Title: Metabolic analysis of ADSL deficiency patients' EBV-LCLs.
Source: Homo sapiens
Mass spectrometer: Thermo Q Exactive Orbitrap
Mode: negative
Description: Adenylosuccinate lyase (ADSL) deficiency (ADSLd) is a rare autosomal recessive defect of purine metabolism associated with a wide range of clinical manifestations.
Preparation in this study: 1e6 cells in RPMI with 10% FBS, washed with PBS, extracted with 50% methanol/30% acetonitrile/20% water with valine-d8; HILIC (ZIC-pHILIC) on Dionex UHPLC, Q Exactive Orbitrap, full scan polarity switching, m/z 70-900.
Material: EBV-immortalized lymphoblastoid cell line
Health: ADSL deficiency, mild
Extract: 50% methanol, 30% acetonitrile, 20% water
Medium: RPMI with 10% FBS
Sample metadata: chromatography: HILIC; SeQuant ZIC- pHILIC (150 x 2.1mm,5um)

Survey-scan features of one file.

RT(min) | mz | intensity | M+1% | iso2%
11.91 | 369.022 | 6.1e4 | - | -
11.91 | 220.767 | 5.6e4 | - | -
11.91 | 183.066 | 5.5e4 | - | -
11.91 | 272.923 | 5.2e4 | - | -
11.91 | 260.129 | 4.7e4 | - | -
11.91 | 201.113 | 4.5e4 | - | -
11.93 | 162.960 | 5.8e5 | - | -
11.93 | 272.884 | 2.7e5 | - | -
11.93 | 294.904 | 1.9e5 | - | -
11.93 | 222.915 | 1.9e5 | - | -
11.93 | 116.035 | 1.4e5 | - | -
11.93 | 206.950 | 1.2e5 | - | -
11.93 | 222.765 | 1.1e5 | - | -
11.93 | 400.868 | 1.0e5 | - | -
11.93 | 268.925 | 7.9e4 | - | -
11.93 | 196.903 | 7.9e4 | - | -
11.93 | 83.036 | 7.6e4 | - | -
11.93 | 244.906 | 7.3e4 | - | -
11.93 | 84.991 | 6.6e4 | - | -
11.93 | 180.958 | 4.8e4 | - | -
11.95 | 228.932 | 5.1e5 | - | -
11.95 | 156.943 | 3.2e5 | - | -
11.95 | 334.897 | 1.9e5 | - | -
11.95 | 178.815 | 1.8e5 | - | -
11.95 | 262.908 | 1.7e5 | - | -
11.95 | 146.966 | 1.6e5 | - | -
11.95 | 328.880 | 1.2e5 | - | -
11.95 | 224.763 | 8.6e4 | - | -
11.95 | 312.915 | 8.0e4 | - | -
11.95 | 94.984 | 7.4e4 | - | -
11.95 | 155.035 | 5.7e4 | - | -
11.95 | 134.973 | 5.0e4 | - | -
11.95 | 198.023 | 4.8e4 | - | -
11.95 | 310.878 | 4.6e4 | - | -
11.95 | 266.741 | 4.5e4 | - | -
11.97 | 95.980 | 5.8e5 | - | -
11.97 | 78.919 | 3.2e5 | - | -
11.97 | 195.906 | 2.8e5 | - | -
11.97 | 252.884 | 1.6e5 | - | -
11.97 | 313.931 | 1.3e5 | - | -
11.97 | 117.929 | 1.3e5 | - | -
11.97 | 192.911 | 1.0e5 | - | -
11.97 | 394.851 | 7.9e4 | - | -
11.97 | 234.922 | 7.0e4 | - | -
11.97 | 355.042 | 6.4e4 | - | -
11.99 | 140.012 | 4.9e5 | - | -
11.99 | 142.917 | 1.6e5 | - | -
11.99 | 143.916 | 8.0e4 | - | -
11.99 | 74.994 | 7.9e4 | - | -
11.99 | 454.572 | 7.2e4 | - | -
11.99 | 94.971 | 6.0e4 | - | -
11.99 | 94.990 | 5.4e4 | - | -
11.99 | 173.118 | 5.2e4 | - | -
11.99 | 72.993 | 5.0e4 | - | -
12.02 | 224.916 | 1.7e5 | - | -
12.02 | 118.918 | 1.1e5 | - | -
12.02 | 264.909 | 1.0e5 | - | -
12.02 | 330.881 | 6.4e4 | - | -
12.02 | 109.041 | 5.1e4 | - | -
12.04 | 184.025 | 4.9e4 | - | -
12.06 | 96.960 | 2.0e5 | - | -
12.06 | 252.924 | 1.7e5 | - | -
12.06 | 172.025 | 1.5e5 | - | -
12.06 | 260.892 | 1.4e5 | - | -
12.06 | 215.937 | 1.2e5 | - | -
12.06 | 111.009 | 1.1e5 | - | -
12.06 | 192.023 | 6.8e4 | - | -
12.08 | 448.005 | 2.7e5 | - | -
12.08 | 322.045 | 2.2e5 | - | -
12.08 | 229.012 | 1.8e5 | - | -
12.08 | 272.948 | 1.8e5 | - | -
12.08 | 308.969 | 1.2e5 | - | -
12.08 | 232.940 | 1.2e5 | - | -
12.08 | 276.895 | 1.0e5 | - | -
12.08 | 545.982 | 9.5e4 | - | -
12.08 | 267.036 | 8.6e4 | - | -
12.08 | 576.806 | 8.1e4 | - | -
12.08 | 196.929 | 6.4e4 | - | -
12.10 | 133.031 | 5.5e5 | - | -
12.10 | 133.002 | 2.3e5 | - | -
12.10 | 132.972 | 2.1e5 | - | -
12.10 | 133.024 | 1.8e5 | - | -
12.10 | 115.008 | 8.6e4 | - | -
12.12 | 72.993 | 2.0e5 | - | -
12.12 | 154.996 | 1.8e5 | - | -
12.14 | 71.014 | 5.1e5 | - | -
12.14 | 331.948 | 3.9e5 | - | -
12.14 | 125.900 | 2.3e5 | - | -
12.14 | 275.022 | 1.7e5 | - | -
12.14 | 185.118 | 1.3e5 | - | -
12.16 | 73.030 | 4.8e5 | - | -
12.16 | 87.009 | 4.6e5 | - | -
12.16 | 524.000 | 4.4e5 | 12 | -
12.16 | 96.966 | 2.8e5 | - | -
12.16 | 96.964 | 1.8e5 | - | -
12.16 | 221.947 | 1.4e5 | - | -
12.16 | 252.973 | 1.1e5 | - | -
12.16 | 99.020 | 4.7e4 | - | -
12.18 | 96.978 | 3.6e5 | - | -
12.18 | 608.837 | 2.3e5 | - | -
